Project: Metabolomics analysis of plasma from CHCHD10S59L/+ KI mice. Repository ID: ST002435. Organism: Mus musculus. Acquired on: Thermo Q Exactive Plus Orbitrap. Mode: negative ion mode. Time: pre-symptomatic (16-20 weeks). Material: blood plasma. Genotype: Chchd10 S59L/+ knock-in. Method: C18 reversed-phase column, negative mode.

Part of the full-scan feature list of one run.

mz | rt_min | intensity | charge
531.197 | 10.38 | 1.5e6 | -
541.226 | 10.38 | 5.9e7 | 1
721.353 | 10.38 | 2.9e7 | 1
361.100 | 10.38 | 1.6e7 | 1
429.087 | 10.38 | 1.0e7 | 1
423.071 | 10.38 | 2.7e6 | 1
497.075 | 10.38 | 1.4e6 | 1
491.058 | 10.38 | 1.3e6 | 1
294.116 | 10.39 | 6.7e6 | 1
473.239 | 10.39 | 5.8e6 | 1
609.214 | 10.39 | 2.7e6 | -
428.112 | 10.40 | 2.0e6 | 1
185.118 | 10.40 | 1.2e6 | -
89.023 | 10.45 | 2.7e6 | -
187.133 | 10.46 | 3.2e6 | 1
399.251 | 10.49 | 2.9e6 | 1
339.229 | 10.50 | 7.3e6 | 1
228.160 | 10.55 | 1.0e7 | 1
296.148 | 10.55 | 1.3e6 | 1
421.188 | 10.56 | 1.2e6 | 1
369.240 | 10.60 | 2.1e8 | 1
359.211 | 10.60 | 1.4e7 | 1
130.943 | 10.60 | 1.2e7 | 1
323.235 | 10.60 | 8.8e6 | 1
455.186 | 10.60 | 4.7e6 | 1
437.227 | 10.60 | 2.1e6 | 1
283.155 | 10.60 | 2.0e6 | 1
386.230 | 10.60 | 1.6e6 | 1
131.943 | 10.60 | 1.4e6 | 1
614.332 | 10.60 | 3.0e6 | 1
99.925 | 10.60 | 2.4e6 | -
113.925 | 10.60 | 1.4e6 | -
339.229 | 10.63 | 2.0e6 | 1
287.151 | 10.69 | 2.8e6 | 1
169.086 | 10.71 | 5.4e6 | 1
125.096 | 10.71 | 1.3e6 | 1
237.075 | 10.71 | 1.2e6 | 1
374.255 | 10.72 | 4.5e6 | 1
372.240 | 10.72 | 1.6e6 | 1
168.989 | 10.72 | 4.2e7 | 1
